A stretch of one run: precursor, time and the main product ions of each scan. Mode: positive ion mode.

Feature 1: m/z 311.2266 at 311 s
149.0618	100
105.0359	40
133.1021	12
149.0981	10
165.0941	9
309.2086	8
215.0285	8
237.1106	7
219.0974	7
109.1056	6
105.0752	6
201.0841	6
151.1166	6
135.1208	6
293.2113	6
107.0892	5

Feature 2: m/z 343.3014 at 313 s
240.2361	100
163.0779	20
105.0358	15
241.2411	9
183.1791	5

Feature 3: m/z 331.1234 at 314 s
149.0618	100
105.0355	30
165.0575	26
121.0313	12
150.0647	12
166.0601	4

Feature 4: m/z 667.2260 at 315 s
353.1061	100
337.1106	81
338.1139	20
354.1076	20
609.2593	13
353.1978	9
622.0317	7
335.1940	7
355.1160	5
227.1422	5
549.2457	4
665.3570	4
365.1400	4

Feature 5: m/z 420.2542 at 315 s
420.2519	100
139.0520	63
417.2630	57
418.2391	55
125.0997	47
245.1427	38

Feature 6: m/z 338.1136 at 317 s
338.1119	100
336.1991	26
197.0156	21
215.0270	21

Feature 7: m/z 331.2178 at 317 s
149.0625	100
105.0362	28
150.0633	11
165.0569	10
121.0301	6
125.1002	5

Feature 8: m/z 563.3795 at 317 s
563.3802	100
561.3504	17
227.1309	9
353.1067	6
337.1119	6
415.2441	5
201.1320	5
561.2818	3
505.3218	3
157.0908	3
369.1995	3
213.1126	3
247.1350	3
245.1394	3
397.2244	3
343.1844	3
560.3357	3
421.2598	3
189.1232	3
398.2340	2

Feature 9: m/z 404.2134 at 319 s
105.0722	100
121.0676	75
129.0565	12
106.0751	10
147.0675	9
93.0713	9
122.0708	9
111.0476	7
85.0319	5
99.0456	5
103.0558	4
267.1275	4
119.0515	4

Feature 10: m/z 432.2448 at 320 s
139.0528	100
105.0716	12
121.0423	12
121.0659	9
417.2792	7
125.0990	7
227.1318	6
127.1151	4

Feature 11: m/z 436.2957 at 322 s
139.0525	100
436.2967	15
121.0412	10
417.2841	8
140.0540	6
433.2645	5
125.0991	4

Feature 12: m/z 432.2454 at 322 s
139.0528	100
121.0414	13
417.2851	10
125.0975	6
105.0720	5
121.0666	5
227.1278	5
127.1143	4

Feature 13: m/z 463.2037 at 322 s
463.2017	100
347.1141	17
461.3025	6
243.0925	5
348.1207	5
233.0811	5
461.2297	4
461.2628	4
255.1668	4
189.1149	3
245.1453	3

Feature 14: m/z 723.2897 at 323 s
409.1683	100
410.1739	30
337.1082	15

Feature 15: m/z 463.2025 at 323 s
463.2010	100
347.1151	13
461.2555	10
227.1319	5
243.0814	5
125.1008	5
389.2279	4
97.1084	4
189.1130	4
341.1590	4
107.0861	3

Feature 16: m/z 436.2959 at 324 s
139.0521	100
436.2924	21
121.0415	14
433.2666	8
417.2814	8
125.0965	6
140.0562	5
107.0888	5

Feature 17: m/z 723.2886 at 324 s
409.1687	100
410.1724	26
337.1090	10
335.2288	5

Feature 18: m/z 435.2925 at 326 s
139.0526	100
435.2920	63
121.0416	16
417.2830	11
433.2611	10
140.0542	7

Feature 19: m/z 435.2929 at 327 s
139.0528	100
435.2924	62
121.0419	15
140.0572	8
417.2806	7
433.2654	4

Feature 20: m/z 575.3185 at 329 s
337.1101	100
261.1150	62
365.1435	30
338.1131	16
227.1324	14
213.1161	8
573.3137	6
125.0995	5
245.1373	5
335.0954	5
366.1483	5
369.1989	4
415.2402	4

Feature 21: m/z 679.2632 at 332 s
365.1428	100
337.1119	49
366.1459	20
338.1144	8
409.1644	5

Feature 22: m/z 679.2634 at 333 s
365.1423	100
337.1102	57
366.1463	21
338.1140	9

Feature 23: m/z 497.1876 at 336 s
497.1874	100
261.1153	12
381.1002	7
233.0838	6
285.0731	6
495.3113	5
105.0378	5
494.3387	4

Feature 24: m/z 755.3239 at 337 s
755.3215	100
695.3002	34
635.2768	31
696.2997	21
636.2833	13
575.2534	12
253.1598	10
409.1683	9
753.4100	8
313.1843	8
753.4706	8
515.2309	8
493.2550	7
445.2386	7
410.1779	6
455.2135	5
697.3044	5
443.1986	5

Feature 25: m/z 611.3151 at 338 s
611.3160	100
423.2052	24
211.0977	6
437.2253	6
337.1089	5
227.1308	5
609.3340	4
197.0833	4
189.1170	4
213.1145	4
424.2024	3
371.1777	3
399.0807	3
401.2289	2
365.1441	2
149.0978	2
415.2435	2
212.1014	2
438.2323	2
608.3646	2

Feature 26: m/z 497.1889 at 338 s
497.1861	100
381.0994	11
233.0819	10
261.1142	5
495.2964	5
382.1046	4
149.0607	3

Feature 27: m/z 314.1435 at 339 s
149.0626	100
105.0356	27
150.0665	10

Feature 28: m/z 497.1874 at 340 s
497.1869	100
381.1012	32
233.0834	27
382.1021	4
261.1164	4
495.3047	2
375.1452	2
105.0756	2
305.0958	2
123.0840	2
109.1025	2
234.0870	2
494.3240	2
125.1030	1
495.2490	1
123.1203	1
140.0712	1

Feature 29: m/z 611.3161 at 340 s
611.3110	100
609.3324	15
423.2062	14
227.1319	13
437.2248	12
337.1080	10
189.1156	8
211.0970	8
338.1161	7
609.3817	6
401.2189	5
339.1204	5
365.1407	4

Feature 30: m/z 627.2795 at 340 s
624.0427	100
627.2786	33
624.3185	25
625.0519	21
625.3272	16
457.1800	15
227.1300	11
263.0832	10
453.1921	10
542.0224	9
439.1676	9
337.1097	9
213.1203	8
249.0667	6
622.0450	6
458.1825	6
301.0959	6
478.0045	6
125.1006	5
623.0612	5
367.2232	5
283.1585	5

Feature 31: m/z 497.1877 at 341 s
497.1872	100
381.1023	29
233.0830	25
277.0731	13
261.1143	6
234.0876	4
382.1095	4
129.0557	3
495.2972	2
145.1030	2
265.0227	1

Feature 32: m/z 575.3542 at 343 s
337.1106	100
227.1329	67
387.2449	60
189.1163	59
261.1142	50
125.0986	38
171.1037	33
365.1435	31
369.2343	31
245.1439	30
415.2394	29
338.1137	24
153.0954	17
539.3272	15
557.3398	12
388.2467	11
228.1339	10
397.2321	10
370.2324	9
97.1034	9
277.1884	6
293.2177	6

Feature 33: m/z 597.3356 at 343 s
597.3359	100
595.3560	23
409.2260	18
437.2185	8
227.1333	7
337.1126	6
407.0624	5
189.1162	3
410.2216	3
211.1004	3
438.2225	3
125.0999	2
583.3226	2
183.1023	2
165.1054	2
387.2451	2
395.2107	2
413.2178	2
245.1369	2
371.2215	2
594.3097	2
171.1041	2

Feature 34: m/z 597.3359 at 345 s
597.3344	100
595.3557	49
409.2287	19
211.0977	12
227.1322	11
189.1135	9
338.1214	8
407.0685	7
337.1107	7
595.2915	7
123.0824	6
261.1191	5
594.3488	5
438.2185	5
437.2172	5
163.0764	4
594.3849	4
397.2248	4
281.1525	4
410.2267	4

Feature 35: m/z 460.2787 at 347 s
119.0873	100
135.0826	54
107.0883	19
120.0896	15
457.3192	7
281.1410	6
129.0554	6
135.1179	5
161.1369	5

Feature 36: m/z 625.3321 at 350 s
622.0400	100
623.0434	26
540.0168	11
625.3302	7
477.9989	4
558.0276	4

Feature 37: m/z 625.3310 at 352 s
622.0406	100
623.0439	25
540.0168	11
477.9972	4
558.0286	4

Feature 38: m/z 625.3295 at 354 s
622.0405	100
623.0435	26
540.0164	11
477.9979	5

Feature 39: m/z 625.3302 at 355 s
622.0408	100
623.0432	26
540.0156	11

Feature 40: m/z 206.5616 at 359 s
197.0161	100
105.0376	82
179.0051	71
160.9942	17
95.0523	16
150.9868	15
77.0411	14
198.0196	13
168.9975	8
56.9704	7
117.0023	6

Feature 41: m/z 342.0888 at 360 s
105.0363	100
149.0626	74
150.9861	25
283.0308	25
212.9884	21
239.0048	20
195.0140	11
163.0781	9
230.9987	8
168.9967	8
106.0398	7
150.0661	7
95.0516	7
265.0193	6
194.9778	6
177.0049	5
220.9940	5
77.0420	4

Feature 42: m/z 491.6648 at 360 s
334.1024	100
149.0627	53
105.0361	29
475.1160	28
335.1051	13
371.0878	11
215.0265	9
389.0980	9
476.1192	8
285.0700	8
267.0590	6
197.0159	5
150.0661	5

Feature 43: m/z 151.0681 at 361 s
105.0378	100
95.0520	30
77.0416	19
149.0625	18
106.0409	14

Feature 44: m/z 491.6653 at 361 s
334.1026	100
149.0627	50
105.0363	30
475.1161	27
335.1060	12
371.0875	12
215.0265	9
389.0984	8
285.0696	8
476.1200	8
197.0159	5
267.0597	5
150.0661	5

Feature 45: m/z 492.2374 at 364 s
334.1032	100
149.0630	54
105.0364	32
475.1167	27
371.0883	11
215.0277	10
335.1061	9
389.0997	8
285.0708	8
476.1195	7
197.0162	6
267.0598	6
150.0660	5

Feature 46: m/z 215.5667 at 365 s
105.0378	100
197.0165	100
179.0055	58
95.0507	22
160.9936	21
77.0421	15
198.0189	11
106.0417	11
184.0098	9
180.0107	5
181.0078	5
117.0030	5

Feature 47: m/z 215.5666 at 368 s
197.0173	100
105.0376	79
179.0060	52
95.0522	30
160.9937	21
77.0428	13
198.0244	7
117.0005	6
56.9671	6
106.0417	6

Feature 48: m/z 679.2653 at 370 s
365.1433	100
337.1121	51
366.1471	22
338.1172	11

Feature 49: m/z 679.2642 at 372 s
365.1440	100
337.1115	55
366.1472	24
338.1168	10
365.2364	4
367.1518	4

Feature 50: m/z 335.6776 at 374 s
149.0630	100
105.0368	75
150.0663	59
215.0270	39
197.0175	25
106.0388	12
267.0576	9
179.0050	9
216.0298	6
261.1076	5
285.0729	5
229.0836	5

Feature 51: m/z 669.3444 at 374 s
337.1114	100
373.2347	75
338.1148	20
391.2454	19
371.2174	16
669.3445	15
355.2246	15
374.2378	13
353.2079	9
233.0762	9
392.2492	7
261.1081	6
353.0955	6
215.0571	6
511.1752	5
667.3306	5
247.0952	5
356.2144	5
389.2323	4

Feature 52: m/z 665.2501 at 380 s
351.1286	100
337.1111	75
352.1299	23
338.1141	16

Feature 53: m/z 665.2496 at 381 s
351.1283	100
337.1116	80
352.1319	19
338.1166	14

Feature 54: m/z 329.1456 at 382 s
149.0630	100
105.0360	26
163.0792	22
119.0523	20

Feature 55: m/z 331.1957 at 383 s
149.0633	100
105.0360	24
150.0669	10
331.1971	9
163.0778	8
119.0511	6

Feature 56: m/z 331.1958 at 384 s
149.0630	100
105.0352	24
150.0667	11
119.0520	5

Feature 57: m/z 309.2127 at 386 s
165.0956	100
193.1261	44
179.1115	24
166.0990	17
263.2047	8
107.0892	7
109.0345	6
245.1955	6
95.0532	6
215.0241	6
105.0367	5
207.1409	5
105.0731	5
307.1552	5
171.1200	4
125.1023	4
149.0630	4
123.0459	4

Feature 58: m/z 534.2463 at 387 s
149.0626	100
105.0367	13
193.0899	11
150.0650	10
531.3767	8
532.3868	5

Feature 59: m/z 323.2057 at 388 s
137.0034	100
155.0148	13
109.0083	13
215.0262	9
223.0832	7
195.0845	5
167.0880	5

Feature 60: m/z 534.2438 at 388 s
149.0633	100
531.3779	15
150.0663	13
531.3136	7
532.3814	5
351.1596	4
233.0854	4

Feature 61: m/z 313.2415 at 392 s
149.0631	100
105.0362	25
313.2416	10
150.0660	5

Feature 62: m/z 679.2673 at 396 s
337.1130	100
365.1447	60
338.1161	18
366.1488	14

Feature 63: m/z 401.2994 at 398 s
401.2975	100
399.3171	23
197.0158	17
215.0266	10
105.0372	6
133.9731	5

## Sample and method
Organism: Homo sapiens
Acquired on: maXis
Preparation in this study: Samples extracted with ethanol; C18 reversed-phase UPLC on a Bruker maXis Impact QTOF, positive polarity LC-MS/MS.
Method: C18 RP-UPLC maXis Impact positive mode
Clinical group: healthy late preterm infant
Material: skin swab
Keywords: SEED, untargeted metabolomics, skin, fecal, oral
